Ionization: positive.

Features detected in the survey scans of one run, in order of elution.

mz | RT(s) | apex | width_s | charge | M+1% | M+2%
102.131 | 917 | 1.2e1 | 4 | - | - | -
508.496 | 917 | 3.3e1 | 10 | - | - | -
632.610 | 917 | 3.0e1 | 5 | - | - | -
551.539 | 917 | 2.4e1 | 12 | - | - | -
505.265 | 917 | 1.6e1 | 4 | - | - | -
304.970 | 917 | 1.0e1 | 3 | - | - | -
636.641 | 918 | 4.0e1 | 5 | - | - | -
550.543 | 918 | 3.9e1 | 3 | - | - | -
650.667 | 918 | 3.3e1 | 3 | - | - | -
610.632 | 918 | 2.9e1 | 3 | 1 | 55 | -
586.552 | 918 | 2.6e1 | 5 | - | - | -
690.688 | 918 | 2.0e1 | 7 | - | - | -
484.490 | 918 | 1.9e1 | 7 | - | - | -
102.510 | 918 | 1.0e1 | 10 | - | - | -
583.220 | 918 | 5.0e1 | 3 | - | - | -
508.277 | 918 | 3.2e1 | 12 | - | - | -
856.552 | 918 | 2.1e1 | 13 | - | - | -
580.225 | 918 | 1.7e1 | 3 | - | - | -
544.494 | 918 | 1.5e1 | 5 | - | - | -
182.967 | 919 | 5.4e1 | 4 | - | - | -
554.186 | 919 | 4.9e1 | 3 | - | - | -
646.638 | 919 | 3.6e1 | 11 | - | - | -
618.603 | 919 | 3.5e1 | 12 | - | - | -
138.983 | 919 | 3.5e1 | 11 | - | - | -
555.192 | 919 | 3.1e1 | 4 | - | - | -
167.997 | 919 | 1.9e1 | 4 | - | - | -
675.670 | 919 | 1.9e1 | 4 | - | - | -
137.968 | 919 | 1.5e1 | 6 | - | - | -
282.914 | 919 | 1.2e1 | 4 | - | - | -
483.490 | 919 | 1.1e1 | 3 | - | - | -
101.013 | 919 | 4.4e1 | 31 | - | - | -
548.533 | 919 | 3.9e1 | 2 | - | - | -
156.998 | 919 | 2.4e1 | 18 | - | - | -
652.686 | 919 | 2.2e1 | 10 | - | - | -
523.513 | 919 | 1.9e1 | 9 | - | - | -
513.537 | 919 | 1.6e1 | 6 | - | - | -
114.019 | 920 | 3.5e1 | 23 | - | - | -
620.621 | 920 | 3.3e1 | 13 | - | - | -
617.443 | 920 | 2.8e1 | 5 | - | - | -
601.436 | 920 | 2.6e1 | 4 | - | - | -
609.630 | 920 | 2.3e1 | 5 | - | - | -
481.322 | 920 | 2.2e1 | 5 | - | - | -
470.485 | 920 | 1.7e1 | 4 | - | - | -
795.560 | 920 | 1.2e1 | 3 | - | - | -
142.994 | 920 | 3.8e1 | 13 | - | - | -
588.549 | 920 | 2.7e1 | 11 | - | - | -
927.266 | 920 | 1.8e1 | 3 | - | - | -
647.645 | 920 | 1.7e1 | 7 | - | - | -
545.481 | 920 | 1.4e1 | 6 | - | - | -
857.530 | 920 | 1.2e1 | 4 | - | - | -
617.426 | 921 | 3.3e1 | 4 | - | - | -
496.491 | 921 | 3.3e1 | 7 | - | - | -
485.299 | 921 | 3.3e1 | 5 | - | - | -
595.611 | 921 | 2.3e1 | 7 | - | - | -
156.996 | 921 | 1.9e1 | 11 | - | - | -
182.199 | 921 | 1.9e1 | 8 | - | - | -
494.822 | 921 | 1.5e1 | 3 | - | - | -
564.561 | 921 | 5.2e1 | 9 | - | - | -
338.349 | 921 | 3.3e1 | 6 | - | - | -
553.558 | 921 | 2.4e1 | 13 | - | - | -
861.504 | 921 | 2.4e1 | 9 | - | - | -
140.967 | 921 | 2.2e1 | 4 | - | - | -
856.539 | 921 | 2.1e1 | 5 | - | - | -
525.524 | 921 | 2.0e1 | 8 | - | - | -
533.503 | 921 | 1.3e1 | 5 | - | - | -
639.163 | 921 | 1.1e1 | 7 | - | - | -
536.528 | 922 | 5.0e1 | 11 | - | - | -
223.998 | 922 | 4.2e1 | 12 | - | - | -
548.524 | 922 | 4.1e1 | 13 | - | - | -
664.673 | 922 | 2.6e1 | 8 | - | - | -
286.917 | 922 | 2.2e1 | 8 | - | - | -
484.508 | 922 | 2.0e1 | 5 | - | - | -
702.681 | 922 | 1.5e1 | 5 | - | - | -
730.713 | 922 | 1.2e1 | 6 | - | - | -
512.524 | 922 | 2.5e1 | 5 | - | - | -
799.542 | 922 | 2.5e1 | 4 | - | - | -
532.497 | 922 | 2.1e1 | 15 | - | - | -
103.961 | 922 | 1.9e1 | 4 | - | - | -
651.663 | 922 | 1.8e1 | 4 | - | - | -
124.969 | 922 | 1.7e1 | 3 | - | - | -
468.452 | 922 | 1.5e1 | 4 | - | - | -
663.478 | 922 | 1.4e1 | 6 | - | - | -
634.432 | 922 | 1.1e1 | 5 | - | - | -
579.573 | 923 | 2.7e1 | 9 | - | - | -
619.625 | 923 | 2.6e1 | 3 | - | - | -
558.518 | 923 | 2.4e1 | 6 | - | - | -
631.611 | 923 | 1.8e1 | 8 | - | - | -
527.553 | 923 | 1.4e1 | 5 | - | - | -
113.518 | 923 | 1.3e1 | 6 | - | - | -
484.381 | 923 | 1.2e1 | 6 | - | - | -
609.611 | 923 | 2.6e1 | 6 | - | - | -
506.486 | 923 | 2.4e1 | 4 | - | - | -
679.707 | 923 | 1.4e1 | 4 | - | - | -
508.493 | 924 | 3.5e1 | 4 | - | - | -
583.608 | 924 | 2.1e1 | 4 | - | - | -
604.588 | 924 | 3.7e1 | 10 | - | - | -
510.508 | 924 | 3.5e1 | 6 | - | - | -
593.586 | 924 | 3.4e1 | 3 | - | - | -
138.980 | 924 | 2.9e1 | 5 | - | - | -
607.611 | 924 | 2.6e1 | 10 | - | - | -
